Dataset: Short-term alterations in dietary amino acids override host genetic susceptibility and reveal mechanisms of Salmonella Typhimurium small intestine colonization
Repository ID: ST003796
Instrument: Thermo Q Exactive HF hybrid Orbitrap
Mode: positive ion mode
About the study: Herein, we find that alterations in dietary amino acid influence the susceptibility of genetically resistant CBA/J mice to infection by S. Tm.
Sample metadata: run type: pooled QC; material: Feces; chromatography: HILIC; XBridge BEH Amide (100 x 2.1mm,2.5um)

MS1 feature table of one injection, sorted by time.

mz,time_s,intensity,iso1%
336.1915,268,5.3e5,-
120.1019,269,3.4e6,-
148.0427,269,1.4e6,-
173.1398,269,6.0e5,10
138.0550,269,2.1e6,-
148.0427,270,1.6e6,-
314.0915,270,6.7e5,12
498.2814,270,4.6e5,26
327.1522,271,8.8e5,13
153.0537,271,5.1e5,-
150.0775,271,4.7e5,-
329.1494,272,5.6e5,20
74.0964,272,3.5e6,-
192.0880,272,1.0e6,-
102.0914,272,5.9e5,-
547.3129,272,2.4e6,17
568.2912,273,1.1e6,29
420.2226,273,4.7e5,19
528.2991,273,1.0e6,29
116.0818,273,9.6e5,-
285.0753,273,8.5e5,-
302.1498,273,7.1e5,-
135.0301,273,6.6e5,-
153.0538,273,6.9e5,7
385.1603,274,7.6e5,23
148.0427,274,1.2e6,-
362.2171,275,1.4e6,21
148.0427,275,1.2e6,-
246.1336,275,6.1e5,-
255.0649,275,1.9e6,17
713.0666,276,1.3e6,13
711.0695,276,1.0e6,-
533.2976,276,4.3e5,18
717.0607,276,5.6e5,-
709.0725,276,5.1e5,-
182.0813,277,1.5e6,-
532.2939,278,1.5e6,-
549.3204,278,1.8e6,-
375.1874,278,1.7e6,15
700.3860,278,6.5e5,87
190.0711,278,1.3e6,10
130.0500,278,8.6e5,6
217.0973,278,4.2e5,13
597.2874,279,1.5e6,28
111.0552,279,8.7e5,-
74.0964,279,3.6e6,-
249.1268,279,8.8e5,11
118.0862,279,5.4e5,-
154.0976,280,4.7e5,10
326.2073,280,8.7e5,16
407.2387,280,7.2e5,22
476.1552,280,4.8e5,26
349.1506,280,4.4e5,21
212.1030,281,7.2e5,-
74.0964,282,3.2e6,-
202.1075,282,5.1e5,-
670.3795,283,5.3e5,38
346.1607,285,5.4e5,14
263.1390,285,1.9e6,15
146.0924,285,3.7e6,-
205.0972,285,1.7e6,-
470.8115,285,4.3e5,-
453.7848,285,4.3e5,-
494.8115,286,2.0e6,11
664.4000,286,5.0e5,37
74.0964,287,3.8e6,-
642.4182,287,2.7e6,32
278.1710,287,5.2e5,16
206.1005,287,1.6e6,-
92.0372,288,7.1e5,-
120.0655,288,4.6e5,-
215.1027,288,1.5e6,12
233.1132,288,1.2e6,-
255.0950,288,1.1e6,10
441.3725,288,5.1e5,38
208.1160,289,3.6e6,-
913.5149,289,2.8e6,50
437.2029,289,2.1e6,19
935.4969,289,6.3e5,43
332.2178,289,2.5e6,15
281.0987,289,4.5e5,-
191.0894,290,3.1e6,-
494.8114,290,9.2e5,-
398.1920,290,9.8e5,21
463.2583,290,8.2e5,22
366.2022,290,6.7e5,-
159.0917,290,2.1e6,-
104.1070,290,1.1e6,-
405.2166,290,4.8e5,-
748.4234,290,4.6e5,51
510.3285,290,4.4e5,30
550.3234,291,2.1e6,30
146.0601,291,1.7e6,-
506.2965,291,6.2e5,-
782.9107,291,4.4e5,-
303.2105,291,4.8e5,-
295.1651,291,3.6e6,15
157.0761,291,1.5e6,-
128.1309,291,2.8e6,-
131.0491,291,1.2e6,-
242.1861,291,6.2e5,16
218.0924,291,4.4e5,-
159.0917,292,2.5e6,12
495.2810,292,8.1e5,-
192.0927,292,6.5e5,-
144.0808,292,1.2e6,14
492.2813,292,1.0e6,25
132.0808,292,8.8e5,-
334.1798,292,6.5e5,-
166.0927,292,5.6e5,-
130.0651,292,5.0e5,-
166.0788,292,5.0e5,-
166.0941,292,4.6e5,-
221.0920,292,4.4e5,-
302.2072,293,2.8e6,-
118.0650,293,2.7e6,-
146.0601,293,2.0e6,11
373.2443,293,1.9e6,20
359.2286,293,1.6e6,-
412.2055,293,1.2e6,-
206.0946,293,5.0e5,-
530.2972,293,4.2e5,-
288.1916,293,2.7e6,14
209.1193,293,1.0e6,-
310.1734,293,8.1e5,15
314.2071,293,5.9e5,-
149.0598,293,1.5e6,-
562.2505,294,5.7e5,33
421.2432,294,5.3e5,28
477.2706,294,5.0e5,-
484.3127,294,1.7e6,-
107.0491,294,1.3e6,-
91.0545,294,9.8e5,-
358.1606,294,8.2e5,16
563.3183,294,4.7e5,-
131.0492,294,2.1e6,11
149.0598,294,1.9e6,-
173.1302,294,1.3e6,-
399.2600,294,1.1e6,-
145.1336,294,9.4e5,-
167.0834,294,8.8e5,16
215.1390,294,6.0e5,-
205.1005,294,5.4e5,-
165.5455,294,4.8e5,-
170.0601,294,4.7e5,-
236.1222,294,4.4e5,-
227.0790,294,1.8e6,12
166.6297,295,4.6e5,-
186.0873,295,4.4e5,-
146.1175,295,1.3e6,-
523.2396,295,4.6e5,-
543.3498,295,4.2e5,-
387.2599,295,1.5e6,-
392.1812,295,8.0e5,23
587.1370,295,7.7e5,34
366.1657,295,5.9e5,-
324.1891,295,5.3e5,-
617.2714,295,4.8e5,49
681.3776,295,4.4e5,-
235.1189,296,3.4e6,-
166.0829,296,1.4e6,-
481.2573,296,4.5e5,22
525.2572,296,4.2e5,-
429.2706,296,3.3e6,-
565.1550,296,1.2e6,31
175.1398,296,2.1e6,-
173.1303,296,1.4e6,11
86.0968,296,1.1e6,-
239.1365,296,8.1e5,-
227.1026,296,5.8e5,-
146.1176,296,1.7e6,-
127.1247,296,1.1e6,-
451.2524,297,1.1e6,-
630.3815,297,6.5e5,32
167.0835,297,6.3e5,-
524.2536,297,1.7e6,-
607.3811,297,1.3e6,30
546.2355,297,6.4e5,28
395.2263,298,5.7e5,17
74.0964,298,3.1e6,-
514.3235,298,9.1e5,-
428.2042,298,6.7e5,-
430.2740,299,6.4e5,14
789.4499,299,7.2e5,-
256.1766,299,1.2e6,-
232.1291,299,7.7e5,-
162.0761,299,5.2e5,-
320.1637,300,6.2e5,-
417.2704,301,4.3e5,-
164.1282,301,1.1e6,-
369.1766,301,4.5e5,-
500.2712,301,8.0e5,21
391.1584,301,4.3e5,-
346.2335,302,5.3e5,-
647.3932,302,5.0e5,-
264.1422,302,1.0e6,-
385.2442,302,7.1e5,-
679.3831,302,4.7e5,42
141.0658,303,1.4e6,-
112.0504,303,8.0e5,-
